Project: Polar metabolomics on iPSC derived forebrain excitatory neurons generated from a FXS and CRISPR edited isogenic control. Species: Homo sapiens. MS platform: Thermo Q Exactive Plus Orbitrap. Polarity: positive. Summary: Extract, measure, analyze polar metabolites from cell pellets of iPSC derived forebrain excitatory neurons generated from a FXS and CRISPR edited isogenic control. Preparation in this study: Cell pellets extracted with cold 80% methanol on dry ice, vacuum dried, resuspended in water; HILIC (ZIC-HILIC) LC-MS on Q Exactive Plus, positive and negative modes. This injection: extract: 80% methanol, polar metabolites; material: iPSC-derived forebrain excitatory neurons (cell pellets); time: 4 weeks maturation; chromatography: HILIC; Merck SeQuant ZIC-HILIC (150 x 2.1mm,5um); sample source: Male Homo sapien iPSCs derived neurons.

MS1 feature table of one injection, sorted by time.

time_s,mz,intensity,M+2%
297,418.112,1.7e5,-
297,232.040,1.6e5,-
297,175.098,1.6e5,-
297,184.073,1.6e5,-
297,548.296,1.4e5,-
297,345.086,1.4e5,-
297,261.121,1.4e5,-
297,404.218,1.4e5,-
297,232.118,1.2e5,-
297,126.091,1.2e5,-
297,157.097,1.2e5,-
297,195.088,1.1e5,-
297,387.084,1.0e5,-
297,178.097,9.7e4,-
297,703.574,8.4e4,-
297,189.123,8.1e4,-
297,228.123,6.9e4,-
297,106.065,6.3e4,-
297,161.107,6.2e4,-
297,608.198,5.5e4,-
298,119.073,2.7e5,-
298,102.047,2.4e5,-
298,280.121,2.3e5,-
298,168.113,1.1e5,-
298,140.969,1.1e5,-
298,169.133,1.0e5,-
298,99.067,8.6e4,-
298,534.191,6.9e4,-
298,134.060,4.3e4,-
300,207.113,2.8e5,-
300,105.070,2.7e5,-
300,397.111,2.5e5,-
300,93.070,2.1e5,-
300,146.118,2.1e5,-
300,148.076,2.0e5,-
300,294.155,1.5e5,-
300,369.112,1.2e5,-
300,333.147,9.1e4,-
300,182.092,9.1e4,-
300,215.094,8.9e4,-
300,249.159,8.8e4,-
300,121.076,7.8e4,-
300,146.060,7.3e4,-
300,132.081,7.0e4,-
300,245.060,6.9e4,-
300,244.063,6.9e4,-
300,461.138,6.6e4,-
300,82.066,6.2e4,-
300,132.056,6.1e4,-
300,156.981,5.6e4,-
301,235.080,3.6e5,-
301,120.095,2.0e5,-
301,212.084,1.5e5,-
301,77.039,1.3e5,-
301,213.094,1.1e5,-
301,584.171,1.0e5,-
301,203.139,1.0e5,-
301,166.105,1.0e5,-
301,182.081,9.5e4,-
301,518.213,8.3e4,-
301,209.128,7.5e4,-
301,172.076,6.8e4,-
301,788.615,6.4e4,-
301,72.045,6.4e4,-
301,175.108,6.2e4,-
301,226.024,6.1e4,-
301,104.037,5.8e4,-
302,421.137,3.0e5,-
302,121.065,2.2e5,-
302,409.066,1.4e5,-
302,229.155,1.1e5,-
302,166.100,1.1e5,-
302,220.097,7.8e4,-
302,133.079,7.6e4,-
302,140.071,6.0e4,-
302,283.165,5.3e4,-
302,162.091,5.0e4,-
302,83.086,4.6e4,-
304,193.095,2.7e5,-
304,214.099,1.7e5,-
304,735.572,1.4e5,-
304,212.105,1.3e5,-
304,153.102,8.8e4,-
304,204.102,7.7e4,-
304,234.185,6.3e4,-
304,398.114,5.9e4,-
304,149.096,5.6e4,-
304,447.160,4.5e4,-
305,136.076,2.4e5,-
305,125.082,1.9e5,-
305,268.133,1.5e5,-
305,276.144,1.0e5,-
305,423.182,8.2e4,-
305,230.046,8.2e4,-
305,154.123,8.1e4,-
305,131.082,7.7e4,-
305,176.093,7.1e4,-
305,223.154,7.0e4,-
305,335.157,5.1e4,-
307,137.082,2.2e5,-
